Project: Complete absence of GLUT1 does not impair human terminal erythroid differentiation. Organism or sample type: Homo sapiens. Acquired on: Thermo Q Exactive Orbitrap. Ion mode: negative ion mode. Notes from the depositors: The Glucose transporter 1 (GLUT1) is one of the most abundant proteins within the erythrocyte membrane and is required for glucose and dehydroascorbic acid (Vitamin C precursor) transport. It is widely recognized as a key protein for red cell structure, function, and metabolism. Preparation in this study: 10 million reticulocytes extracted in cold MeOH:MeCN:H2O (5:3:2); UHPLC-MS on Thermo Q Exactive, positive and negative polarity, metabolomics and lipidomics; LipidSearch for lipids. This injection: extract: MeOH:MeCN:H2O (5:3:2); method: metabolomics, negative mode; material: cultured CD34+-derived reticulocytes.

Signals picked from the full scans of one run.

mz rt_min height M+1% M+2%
485.2789 1.95 2.3e4 - -
373.0449 1.95 2.2e4 28 -
407.1869 1.95 1.9e4 - -
265.1805 1.95 1.8e4 - -
653.3009 1.95 1.7e4 - -
463.1601 1.95 6.5e3 - -
209.1538 1.96 4.6e4 - -
253.1441 1.96 3.2e4 - -
291.1598 1.96 2.9e4 - -
439.1246 1.96 1.5e4 - -
350.2102 1.96 1.3e4 - -
367.2153 1.96 1.2e4 - -
307.1945 1.97 4.3e4 - -
375.1785 1.97 3.6e4 - -
701.4479 1.97 3.3e4 - -
387.2860 1.97 3.1e4 - -
394.1263 1.97 2.9e4 - -
433.0928 1.97 2.8e4 - -
699.2452 1.97 2.6e4 - -
677.3572 1.97 2.4e4 - -
638.3309 1.97 2.3e4 - -
367.1082 1.97 2.3e4 - -
192.1145 1.97 2.3e4 - -
409.0952 1.97 2.0e4 - -
217.8531 1.97 1.8e4 - -
71.0123 1.97 1.4e4 - -
429.1501 1.97 1.2e4 - -
748.5698 1.97 1.1e4 - -
406.2712 1.97 7.9e3 - -
482.2540 1.97 7.0e3 - -
959.0184 1.97 5.6e3 - -
800.5434 1.97 5.0e3 - -
380.2570 1.97 4.9e3 - -
351.0341 1.97 4.5e4 - -
464.3139 1.97 3.7e4 27 -
417.2101 1.97 2.8e4 - -
353.2154 1.97 2.3e4 - -
640.3465 1.97 1.9e4 - -
377.1575 1.97 1.8e4 - -
343.2126 1.97 1.6e4 - -
463.2098 1.97 1.3e4 - -
372.1658 1.97 1.0e4 - -
696.3725 1.97 9.9e3 - -
664.3460 1.97 9.6e3 - -
205.1223 1.97 8.3e3 - -
576.3665 1.97 6.5e3 - -
694.3570 1.97 6.5e3 - -
700.5284 1.97 6.0e3 - -
218.8515 1.97 5.7e3 - -
285.1700 1.97 4.8e3 - -
736.4032 1.97 4.6e3 - -
315.0576 1.98 5.6e4 - -
321.2102 1.98 4.9e4 - -
697.3557 1.98 3.4e4 - -
608.3201 1.98 3.2e4 34 -
425.2575 1.98 3.0e4 - -
678.3618 1.98 2.8e4 27 -
345.1468 1.98 1.9e4 - -
235.1698 1.98 1.2e4 - -
666.3624 1.98 1.2e4 - -
316.0568 1.98 1.1e4 - -
925.5188 1.98 1.0e4 - -
430.1815 1.98 4.5e3 - -
365.0878 1.99 4.1e4 - -
305.0668 1.99 2.5e4 - -
229.1803 1.99 2.1e4 - -
267.1138 1.99 2.1e4 - -
469.2825 1.99 1.8e4 - -
341.0434 1.99 1.6e4 - -
680.3768 1.99 1.2e4 - -
161.9344 1.99 8.8e3 - -
636.3512 1.99 8.4e3 - -
849.5957 1.99 4.4e3 - -
192.0655 2.00 3.9e4 - -
295.1547 2.00 2.9e4 - -
489.2770 2.00 5.7e4 - -
193.0860 2.00 3.4e4 - -
479.2833 2.00 2.3e4 - -
554.3457 2.00 1.7e4 - -
437.2669 2.00 1.6e4 - -
521.2189 2.00 5.6e3 - -
275.0360 2.01 5.9e4 - -
650.3673 2.01 2.8e4 35 -
299.1859 2.01 1.9e4 - -
213.0548 2.01 1.9e4 - -
251.1647 2.01 1.3e4 - -
848.4775 2.01 9.9e3 - -
371.2257 2.01 9.2e3 - -
949.5240 2.01 9.0e3 - -
858.6221 2.01 7.3e3 - -
750.5277 2.02 5.4e4 47 -
786.5305 2.02 5.0e4 49 -
832.6066 2.02 4.2e4 42 -
830.5910 2.02 4.1e4 41 -
227.0215 2.02 3.9e4 - -
910.4538 2.02 3.6e4 44 -
74.9881 2.02 2.9e4 - -
277.0332 2.02 2.9e4 - -
832.5110 2.02 2.9e4 71 -
91.0192 2.02 2.8e4 - -
281.1751 2.02 2.6e4 - -
747.5657 2.02 2.5e4 - -
821.5653 2.02 2.5e4 57 -
405.2674 2.02 2.4e4 - -
277.1442 2.02 2.3e4 - -
271.1908 2.02 2.2e4 - -
767.5186 2.02 2.0e4 59 -
828.5752 2.02 2.0e4 40 -
421.2623 2.02 1.8e4 - -
782.4969 2.02 1.5e4 - -
481.2994 2.02 1.5e4 - -
736.4920 2.02 1.3e4 - -
807.5872 2.02 1.2e4 - -
806.4971 2.02 1.1e4 - -
844.6065 2.02 1.1e4 - -
774.5289 2.02 1.1e4 - -
958.5172 2.02 1.1e4 - -
847.5810 2.02 9.7e3 - -
269.1390 2.02 9.6e3 - -
761.5512 2.02 9.2e3 - -
758.4971 2.02 9.0e3 - -
726.5441 2.02 8.9e3 - -
795.5474 2.02 8.5e3 - -
379.2156 2.02 8.3e3 - -
819.5935 2.02 7.9e3 - -
734.5327 2.02 7.9e3 - -
842.5185 2.02 7.9e3 - -
816.6120 2.02 7.8e3 - -
840.5753 2.02 4.2e4 52 -
860.5444 2.02 3.4e4 - -
760.5127 2.02 3.3e4 59 24
307.1547 2.02 3.2e4 - -
888.4694 2.02 2.9e4 62 -
249.1126 2.02 2.6e4 - -
249.1857 2.02 2.3e4 - -
959.5241 2.02 2.0e4 76 -
797.5162 2.02 1.9e4 - -
784.5122 2.02 1.8e4 - -
790.5956 2.02 1.8e4 59 -
830.4961 2.02 1.5e4 65 -
376.2253 2.02 1.4e4 - -
783.5003 2.02 1.3e4 - -
858.5234 2.02 1.3e4 - -
762.5640 2.02 1.3e4 - -
826.5231 2.02 1.2e4 - -
826.5596 2.02 1.2e4 - -
764.5800 2.02 9.9e3 - -
854.5901 2.02 9.8e3 - -
409.2615 2.02 8.6e3 - -
824.5079 2.02 8.1e3 - -
467.2652 2.03 1.5e4 - -
359.2619 2.03 1.4e4 - -
177.0909 2.03 1.2e4 - -
283.1912 2.03 1.1e4 - -
468.2336 2.03 7.4e3 - -
934.4537 2.03 7.0e3 - -
531.2474 2.03 6.8e3 - -
160.9553 2.03 5.9e3 - -
872.4908 2.03 5.4e3 - -
349.2016 2.04 5.6e4 - -
495.1686 2.04 4.4e4 - -
463.2310 2.04 3.6e4 - -
441.2492 2.04 2.2e4 - -
406.2707 2.04 6.9e3 - -
845.6097 2.04 6.8e3 - -
775.5317 2.04 5.8e3 - -
472.2580 2.04 5.8e3 - -
856.5077 2.04 5.7e3 - -
341.2512 2.04 5.5e3 - -
169.0646 2.04 5.1e3 - -
796.5126 2.04 3.4e4 - -
861.5483 2.04 2.2e4 40 -
429.1797 2.04 2.1e4 - -
383.1743 2.04 1.6e4 - -
806.5834 2.04 1.5e4 - -
266.1031 2.04 1.4e4 - -
874.5100 2.04 1.3e4 - -
373.0450 2.04 1.2e4 - -
760.5493 2.04 1.2e4 - -
764.5467 2.04 1.1e4 - -
225.0071 2.04 1.0e4 - -
742.5393 2.04 9.3e3 - -
673.4806 2.04 9.1e3 - -
933.5325 2.04 8.8e3 - -
842.5851 2.04 8.7e3 - -
347.0933 2.04 7.1e3 - -
785.5150 2.04 7.1e3 - -
137.0229 2.04 6.3e3 - -
912.4585 2.04 6.2e3 - -
378.2753 2.04 5.4e3 - -
159.0649 2.04 5.4e3 - -
197.1536 2.05 4.0e4 - -
357.1223 2.05 2.4e4 - -
411.2373 2.05 1.8e4 - -
447.0634 2.05 1.7e4 - -
154.0622 2.05 1.5e4 - -
818.5907 2.05 1.2e4 - -
219.1748 2.05 1.1e4 - -
817.5780 2.05 9.3e3 - -
313.1648 2.05 8.5e3 - -
